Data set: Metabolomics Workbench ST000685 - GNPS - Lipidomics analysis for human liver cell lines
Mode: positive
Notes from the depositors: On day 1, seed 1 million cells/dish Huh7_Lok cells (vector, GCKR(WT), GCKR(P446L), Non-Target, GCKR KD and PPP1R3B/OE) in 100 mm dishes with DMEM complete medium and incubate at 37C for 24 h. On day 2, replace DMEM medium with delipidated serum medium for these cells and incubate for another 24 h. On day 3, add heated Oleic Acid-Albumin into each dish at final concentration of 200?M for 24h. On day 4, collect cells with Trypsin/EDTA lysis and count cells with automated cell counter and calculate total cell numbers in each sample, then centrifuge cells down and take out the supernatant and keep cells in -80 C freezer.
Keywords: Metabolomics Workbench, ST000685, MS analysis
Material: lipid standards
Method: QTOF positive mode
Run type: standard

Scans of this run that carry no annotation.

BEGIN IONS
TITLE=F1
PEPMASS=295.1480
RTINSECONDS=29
57.0708 18
119.0840 11
123.0797 4
128.9540 22
139.1150 4
149.0219 6
157.0481 60
158.0502 52
161.0946 16
162.1061 29
193.1215 18
203.1026 23
204.0955 23
204.1135 9
213.0323 9
221.1155 33
222.1218 5
236.1711 5
277.1802 27
278.1280 22
295.1510 100
END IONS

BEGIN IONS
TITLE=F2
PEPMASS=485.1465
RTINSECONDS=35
71.0606 7
98.9769 2
99.0917 2
124.9893 7
125.0048 1
136.9954 1
152.9822 1
175.0933 1
185.0123 9
219.0339 4
221.0488 4
244.9258 1
245.0444 5
252.1275 1
254.1428 1
263.0547 3
320.9185 2
338.9460 2
365.0949 6
365.9639 2
425.1282 36
425.1706 1
442.8911 2
443.1393 10
466.8615 3
485.1479 100
END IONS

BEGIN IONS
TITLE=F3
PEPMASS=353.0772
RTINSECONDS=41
55.0576 1
74.0983 5
98.9772 1
104.9918 1
127.0848 2
128.9536 5
129.0562 2
214.8992 3
215.1362 2
232.9114 1
232.9233 1
232.9556 4
233.0796 3
234.8994 1
252.1278 1
271.1690 5
274.8715 1
274.9827 2
292.8538 1
292.9818 1
293.1026 2
293.1703 2
311.0834 2
335.1668 3
335.2682 1
336.2871 1
336.3208 1
353.0780 100
END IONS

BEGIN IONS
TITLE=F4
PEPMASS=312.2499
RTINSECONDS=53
91.0596 3
108.8979 3
143.0569 5
144.0631 28
149.0222 7
167.1087 1
183.1025 3
203.1073 3
210.9264 6
217.1602 3
267.2186 17
268.2249 12
277.1716 3
294.1715 6
294.2376 5
295.1915 11
312.2484 100
END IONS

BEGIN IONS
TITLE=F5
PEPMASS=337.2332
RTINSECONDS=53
59.0613 7
127.0357 2
128.9555 2
129.0577 1
172.9398 1
186.1414 1
214.9526 1
216.9478 9
221.1207 1
234.9307 1
234.9617 2
256.9614 1
279.0887 1
319.2687 1
320.3022 1
337.2343 100
END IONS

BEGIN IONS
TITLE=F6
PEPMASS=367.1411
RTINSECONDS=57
88.1120 16
89.1162 6
128.9551 1
163.0745 1
175.1270 1
263.0239 1
367.1412 100
END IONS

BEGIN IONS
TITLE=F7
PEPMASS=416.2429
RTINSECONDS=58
74.0974 100
85.1026 3
88.1133 13
119.0840 29
120.0881 14
120.0984 2
135.0794 4
216.9575 3
319.2784 3
356.1072 6
392.9799 12
399.2563 4
399.3120 8
416.2411 46
END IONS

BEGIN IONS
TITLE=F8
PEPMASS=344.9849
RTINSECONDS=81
98.9825 4
104.9921 30
128.9521 3
155.0282 6
174.9941 2
181.0156 2
216.0300 4
234.0416 2
255.2329 5
262.9803 100
284.9401 3
284.9674 8
285.1675 11
304.1524 3
327.2614 6
328.0128 7
328.0797 40
344.9865 81
END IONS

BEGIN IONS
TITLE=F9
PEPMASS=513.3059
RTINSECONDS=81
146.9824 4
327.2873 8
328.2890 23
392.8829 3
453.1791 4
454.2318 65
495.3901 2
513.3036 100
END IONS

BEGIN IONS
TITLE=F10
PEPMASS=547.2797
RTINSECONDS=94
59.0620 16
119.0847 10
249.1112 1
421.0131 1
460.9614 1
503.0163 1
530.3760 7
547.2776 100
END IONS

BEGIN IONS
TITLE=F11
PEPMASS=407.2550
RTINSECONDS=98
57.0757 3
88.1114 5
98.9865 12
137.1356 6
155.0090 100
222.8884 11
235.2424 8
253.2486 41
304.9896 22
324.9572 13
END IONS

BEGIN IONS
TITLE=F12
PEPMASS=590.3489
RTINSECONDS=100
88.1124 35
133.0838 1
291.2278 2
399.3006 1
447.2605 1
510.4378 2
531.8098 1
555.3981 2
573.3923 2
573.4177 1
590.3460 100
END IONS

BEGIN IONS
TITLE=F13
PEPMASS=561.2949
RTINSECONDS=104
59.0620 15
59.0869 1
398.3033 1
456.9816 1
561.2969 100
END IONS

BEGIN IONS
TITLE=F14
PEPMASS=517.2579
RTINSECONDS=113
59.0621 1
105.0695 7
115.0547 2
119.0484 5
119.0846 52
133.0647 6
243.0989 2
261.1118 1
307.1162 6
327.2925 2
328.2929 3
374.9400 3
383.1862 3
397.1673 3
397.1991 2
456.8213 1
456.9435 8
457.1668 2
458.2930 18
517.2570 100
END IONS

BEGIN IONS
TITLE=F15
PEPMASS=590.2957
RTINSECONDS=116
104.1067 5
146.9800 3
327.2873 5
473.2617 47
532.3349 87
590.2943 100
END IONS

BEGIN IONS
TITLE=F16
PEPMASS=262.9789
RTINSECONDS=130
81.0704 2
83.0003 4
101.0078 10
101.9545 2
104.9922 64
119.0184 3
132.1428 5
143.0131 9
143.0545 10
161.0641 5
162.0042 3
180.9581 2
180.9777 7
198.9863 2
203.0587 3
203.0749 2
203.1126 6
204.9364 5
220.9636 1
220.9740 2
235.0876 3
245.2256 2
262.9805 100
END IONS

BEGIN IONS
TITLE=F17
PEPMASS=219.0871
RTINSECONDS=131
54.9879 5
56.9681 3
71.9533 4
98.9741 100
98.9965 2
116.9837 6
119.0869 5
133.1001 5
158.9954 18
159.0327 28
177.0115 3
177.0406 3
219.0874 5
END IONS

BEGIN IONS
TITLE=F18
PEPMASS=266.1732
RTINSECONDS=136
115.0741 2
121.0283 3
122.0314 3
149.0230 44
150.0260 45
165.0043 4
181.0141 1
183.0140 1
206.0900 5
231.1575 1
249.1768 2
266.1722 100
END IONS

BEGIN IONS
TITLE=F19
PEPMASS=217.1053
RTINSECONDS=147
74.9317 2
89.0579 1
98.9740 12
101.0599 1
111.0452 1
115.9564 2
129.0712 3
155.0703 10
157.0174 11
158.0108 2
217.1035 100
END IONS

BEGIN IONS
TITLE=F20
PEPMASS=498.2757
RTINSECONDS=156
88.1124 66
128.9540 1
217.1443 2
274.0178 2
283.1704 3
285.1752 2
285.1887 3
316.9046 2
322.9064 2
344.9390 8
362.9517 4
372.9724 19
374.9799 2
377.8824 4
378.9489 3
385.0207 6
390.9844 11
436.7987 6
437.9173 1
438.1949 1
438.3486 1
442.2131 1
457.3260 6
457.3416 1
463.1104 4
481.3283 2
481.3949 7
498.2788 100
END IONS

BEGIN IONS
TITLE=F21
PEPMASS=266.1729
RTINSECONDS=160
115.0753 5
121.0274 6
122.0301 2
149.0220 37
150.0252 53
165.0037 6
189.1334 1
192.0726 3
206.0852 1
206.0973 2
224.1456 2
231.1589 2
249.1649 1
251.1319 2
266.1725 100
END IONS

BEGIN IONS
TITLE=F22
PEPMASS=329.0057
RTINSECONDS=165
98.9838 100
128.9541 3
174.9915 44
176.9892 25
199.1289 3
229.0960 7
246.9949 2
250.9979 24
252.9960 35
268.9274 3
284.1803 4
288.2943 4
292.8653 4
329.0061 66
END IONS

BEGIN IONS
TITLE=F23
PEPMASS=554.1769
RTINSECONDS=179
73.0483 2
207.0317 7
223.0628 29
225.0417 3
266.9986 19
281.0500 19
285.0090 4
297.0815 6
299.0624 5
341.0182 4
355.0697 74
371.1007 100
429.0903 2
445.1181 3
503.1049 2
519.1392 5
537.1477 9
537.4371 4
554.1750 19
END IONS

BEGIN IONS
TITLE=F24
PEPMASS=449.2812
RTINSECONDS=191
104.9934 10
315.2273 8
367.2809 100
389.2646 22
449.2821 42
END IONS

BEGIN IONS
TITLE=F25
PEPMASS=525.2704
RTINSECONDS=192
213.0045 6
367.2818 3
391.2124 18
405.2282 3
409.2218 3
465.2491 100
525.2710 29
END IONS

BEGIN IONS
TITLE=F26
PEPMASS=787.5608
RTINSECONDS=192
309.2106 19
327.2202 8
383.2469 11
401.2597 7
443.2678 100
461.2802 3
635.4906 12
653.5020 9
695.5134 12
727.5397 36
787.5605 97
END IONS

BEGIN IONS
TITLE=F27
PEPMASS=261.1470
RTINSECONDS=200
57.0729 2
80.9475 2
88.1170 2
98.9760 100
99.9791 26
116.9875 5
128.9526 4
140.0013 32
140.9619 3
141.0044 17
158.9951 10
159.0315 13
159.9999 15
160.0366 16
177.0041 4
177.0391 10
178.0509 6
200.0206 3
200.0572 5
200.9659 5
201.0235 5
201.0602 10
202.9233 3
244.1910 2
END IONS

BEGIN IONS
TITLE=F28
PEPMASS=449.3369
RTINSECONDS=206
59.0619 100
149.0211 3
367.2774 8
375.2380 2
431.0818 3
449.3369 92
END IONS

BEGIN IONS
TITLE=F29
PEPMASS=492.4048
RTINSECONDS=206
60.0848 4
86.0985 4
102.0912 2
102.1272 100
124.9959 2
149.0236 2
163.0143 4
251.0449 25
268.0422 2
307.1081 29
363.1695 49
419.2349 35
432.8932 4
433.2659 10
436.2304 7
475.2952 93
492.4036 47
END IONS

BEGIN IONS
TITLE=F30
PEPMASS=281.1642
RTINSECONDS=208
121.0279 4
122.0320 4
123.0329 5
149.0222 60
150.0255 75
151.0273 100
205.0844 3
206.0885 6
207.0898 12
281.1646 16
END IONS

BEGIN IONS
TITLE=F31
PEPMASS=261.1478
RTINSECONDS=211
62.9851 3
98.9750 100
99.9784 32
116.9833 5
128.9555 4
139.9998 26
140.9640 8
141.0047 17
141.0412 4
158.0118 6
158.9257 4
158.9960 18
159.0320 16
159.9980 15
160.0351 26
174.9831 3
177.0064 10
177.0478 12
178.0442 6
178.9600 5
200.9726 5
200.9979 4
201.0204 4
201.0637 19
202.9160 6
219.0338 5
219.0719 4
244.1094 3
END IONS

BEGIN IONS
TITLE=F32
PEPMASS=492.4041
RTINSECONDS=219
101.1093 2
102.1277 100
149.0223 4
251.0461 8
307.1097 15
323.1050 3
324.1069 3
350.2313 5
363.1703 47
419.2341 23
475.2966 60
492.4024 32
END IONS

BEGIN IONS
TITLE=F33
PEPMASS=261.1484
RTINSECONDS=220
54.9887 5
71.9505 9
98.9751 100
99.9785 20
116.9840 7
139.9995 28
140.9589 3
141.0066 18
158.9937 18
159.0305 8
159.9992 13
160.0369 18
200.0581 8
201.0241 9
201.0610 14
219.0544 2
226.1873 4
END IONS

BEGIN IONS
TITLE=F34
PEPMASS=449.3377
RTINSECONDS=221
59.0617 76
149.0222 17
167.0308 2
411.2502 2
449.3346 100
END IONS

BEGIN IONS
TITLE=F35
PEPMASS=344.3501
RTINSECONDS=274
89.0592 2
98.9841 10
104.9918 2
152.0618 5
153.0689 6
164.0795 3
174.9925 8
177.1112 2
215.0264 7
228.0906 3
233.0345 7
250.9983 9
251.0449 6
262.9795 12
284.1660 3
303.1480 3
327.0082 17
327.0773 100
327.2000 18
328.0833 3
344.3492 70
END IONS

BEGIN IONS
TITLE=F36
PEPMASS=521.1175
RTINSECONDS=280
147.0650 4
149.0439 4
207.0314 23
223.0626 72
225.0417 14
265.0189 4
281.0499 100
297.0808 13
299.0609 34
326.9647 8
341.0184 4
400.9827 13
415.0378 7
503.1064 27
521.1170 56
END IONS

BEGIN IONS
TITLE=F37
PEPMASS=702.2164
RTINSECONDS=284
73.0472 2
147.0647 1
149.0444 2
207.0309 3
221.0828 1
223.0627 15
225.0412 1
266.9977 9
281.0500 16
285.0087 3
297.0811 11
299.0602 4
315.0923 3
341.0172 24
355.0686 63
359.0280 6
371.1003 62
415.0358 1
429.0876 45
445.1190 43
463.1297 1
503.1079 2
519.1361 3
651.1425 2
667.1755 14
685.1844 2
702.2125 100
END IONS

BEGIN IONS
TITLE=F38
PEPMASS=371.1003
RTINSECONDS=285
59.0626 2
71.0863 2
73.0480 16
101.0594 6
111.0434 8
129.0536 29
133.0121 2
147.0651 8
241.1795 8
248.9863 4
250.9670 12
259.1905 8
265.0191 5
266.9987 66
268.9751 8
278.9736 3
281.0500 13
285.0089 15
299.0602 3
310.8868 3
355.0695 100
371.1004 51
END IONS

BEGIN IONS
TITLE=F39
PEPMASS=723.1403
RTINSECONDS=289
463.3413 1
602.8074 2
638.2128 1
647.0246 2
663.2164 1
663.2391 1
663.2728 2
714.4479 2
723.1425 100
END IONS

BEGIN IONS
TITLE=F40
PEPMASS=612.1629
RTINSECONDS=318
207.0308 11
223.0623 34
225.0414 6
265.0193 3
266.9981 7
281.0501 100
285.0086 2
297.0815 71
299.0605 34
355.0688 96
371.1001 7
373.0790 10
595.1354 26
612.1620 70
END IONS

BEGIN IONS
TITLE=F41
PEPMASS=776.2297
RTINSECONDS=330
147.0643 1
149.0438 1
207.0309 1
221.0840 1
223.0627 6
266.9996 5
281.0504 15
285.0097 2
297.0818 6
299.0617 3
341.0178 12
355.0696 42
359.0281 3
371.1010 43
389.1110 2
415.0373 3
429.0880 22
445.1192 26
503.1071 15
519.1384 5
725.1595 1
741.1949 15
776.2330 100
END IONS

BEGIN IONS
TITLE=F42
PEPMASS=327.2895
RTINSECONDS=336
57.0717 2
77.0394 3
81.0685 1
88.1127 2
98.9840 51
151.0510 2
152.0611 18
153.0697 12
168.0561 7
171.0789 3
174.9910 33
183.1007 2
215.0239 21
226.1259 2
227.0849 2
228.0921 7
229.0978 3
233.0339 15
244.9222 2
250.9991 29
251.0450 19
271.2629 2
291.0553 1
295.2181 2
295.2320 2
309.2430 4
310.2279 4
327.2888 100
END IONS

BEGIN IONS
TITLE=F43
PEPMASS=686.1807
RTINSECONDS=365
207.0312 3
223.0625 11
225.0410 2
266.9981 12
281.0503 20
285.0092 3
297.0818 10
299.0598 5
341.0166 3
355.0690 95
371.1010 83
373.0798 5
391.2835 3
429.0883 12
669.1585 3
686.1821 100
END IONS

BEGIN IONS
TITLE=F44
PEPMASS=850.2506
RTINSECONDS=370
221.0828 1
223.0626 4
266.9983 4
281.0504 9
285.0092 1
297.0816 4
299.0611 2
341.0173 9
355.0695 44
359.0276 2
371.1008 34
389.1111 1
415.0358 2
429.0884 16
445.1194 21
463.1299 1
503.1068 6
519.1382 4
577.1260 3
593.1573 1
815.2144 15
850.2518 100
END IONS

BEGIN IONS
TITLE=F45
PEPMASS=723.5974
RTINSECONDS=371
184.0728 4
510.5215 2
516.5154 2
534.5274 1
540.5327 16
664.5254 33
723.5990 100
END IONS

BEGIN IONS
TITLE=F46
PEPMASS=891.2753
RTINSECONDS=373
59.0646 5
680.4996 7
717.5918 10
831.4852 14
891.2729 100
END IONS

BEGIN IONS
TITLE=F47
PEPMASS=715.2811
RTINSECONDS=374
136.9359 8
154.9364 9
184.0737 98
192.9583 13
445.2035 100
463.2047 21
END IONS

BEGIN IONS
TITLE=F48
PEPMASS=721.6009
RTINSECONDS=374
184.0730 19
185.0758 12
186.0771 12
187.0797 4
188.0806 1
703.5953 2
721.6025 100
END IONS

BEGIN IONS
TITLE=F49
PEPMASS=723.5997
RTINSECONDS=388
86.0976 1
184.0732 5
294.2719 1
510.5221 3
540.5322 15
664.5208 29
706.4843 2
723.5988 100
END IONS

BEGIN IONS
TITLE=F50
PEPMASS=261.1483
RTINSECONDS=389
71.9522 4
89.0671 3
98.9756 100
99.9814 32
116.9844 5
140.0000 20
141.0032 23
141.0194 7
158.9964 5
159.0326 11
159.9953 21
160.0351 15
161.0992 5
177.0426 8
178.0045 6
201.0287 6
219.1121 4
END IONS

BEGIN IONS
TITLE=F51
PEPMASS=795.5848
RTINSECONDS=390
198.9727 3
579.5347 100
778.5591 17
END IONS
